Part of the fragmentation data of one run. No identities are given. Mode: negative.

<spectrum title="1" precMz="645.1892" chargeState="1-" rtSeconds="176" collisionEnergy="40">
<peak_mz>90.066 300.985 399.090 433.718 645.197</peak_mz>
<rel>63 100 52 60 88</rel>
</spectrum>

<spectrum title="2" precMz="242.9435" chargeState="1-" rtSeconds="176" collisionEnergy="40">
<peak_mz>65.013 78.958 87.008 118.967 146.960 174.955 198.775</peak_mz>
<rel>3 3 7 13 68 100 3</rel>
</spectrum>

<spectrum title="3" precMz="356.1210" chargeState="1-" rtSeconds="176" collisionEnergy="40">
<peak_mz>87.925 89.023 220.073 300.989</peak_mz>
<rel>18 100 65 39</rel>
</spectrum>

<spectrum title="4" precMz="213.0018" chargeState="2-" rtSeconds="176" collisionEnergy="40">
<peak_mz>61.678 62.368 87.008 111.020 114.056 124.950 168.941 195.287 213.000 218.300 218.326 228.388 267.498 300.997 381.263</peak_mz>
<rel>19 20 64 22 49 24 29 18 27 31 100 20 19 37 19</rel>
</spectrum>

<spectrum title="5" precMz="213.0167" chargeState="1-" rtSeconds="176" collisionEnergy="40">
<peak_mz>78.958 81.978 87.008 98.073 111.020 114.056 136.985 144.992 145.050 150.917 156.950 213.021</peak_mz>
<rel>40 30 100 33 35 87 33 41 39 51 39 56</rel>
</spectrum>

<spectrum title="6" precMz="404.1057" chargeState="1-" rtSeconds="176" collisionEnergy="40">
<peak_mz>61.988 106.068 126.162 220.067 220.093 300.997 322.682 390.270</peak_mz>
<rel>88 34 29 100 60 45 30 30</rel>
</spectrum>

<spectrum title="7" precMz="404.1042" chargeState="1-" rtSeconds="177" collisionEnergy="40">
<peak_mz>61.987 101.101 300.975 301.011 364.708</peak_mz>
<rel>100 33 52 43 39</rel>
</spectrum>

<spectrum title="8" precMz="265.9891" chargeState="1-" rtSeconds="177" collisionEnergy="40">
<peak_mz>92.920 128.839 130.087 133.016 134.046 150.041 177.088 213.785 213.810 219.826 219.849 219.985</peak_mz>
<rel>5 4 5 10 100 30 5 11 66 4 13 6</rel>
</spectrum>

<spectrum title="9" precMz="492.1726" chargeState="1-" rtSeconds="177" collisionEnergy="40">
<peak_mz>59.999 95.901 110.023 136.985 300.993 333.146 492.177</peak_mz>
<rel>23 33 26 26 100 27 36</rel>
</spectrum>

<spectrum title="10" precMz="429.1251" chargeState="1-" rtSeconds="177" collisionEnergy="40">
<peak_mz>50.757 59.956 64.603 214.237 214.290 214.329 214.344 221.556 221.580 300.991 343.458</peak_mz>
<rel>31 32 34 37 100 30 34 72 63 42 41</rel>
</spectrum>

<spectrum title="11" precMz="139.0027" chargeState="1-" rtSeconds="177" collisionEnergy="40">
<peak_mz>62.068 62.397 65.538 79.954 133.348</peak_mz>
<rel>60 100 59 57 83</rel>
</spectrum>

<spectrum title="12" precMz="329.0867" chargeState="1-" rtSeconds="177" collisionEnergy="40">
<peak_mz>61.987 221.852 268.804 300.976 301.009</peak_mz>
<rel>84 53 52 100 66</rel>
</spectrum>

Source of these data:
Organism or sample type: Triticum aestivum
Instrument: Thermo Q Exactive HF-X Orbitrap
Strain: Zhoumai 22
Material: grain
Method: negative polarity, C18
Extract: 80% methanol
Sample: sample source: wheat grains; chromatography: Reversed phase; Thermo Hypersil GOLD C18 (100 x 2.1mm, 1.9um)
Title: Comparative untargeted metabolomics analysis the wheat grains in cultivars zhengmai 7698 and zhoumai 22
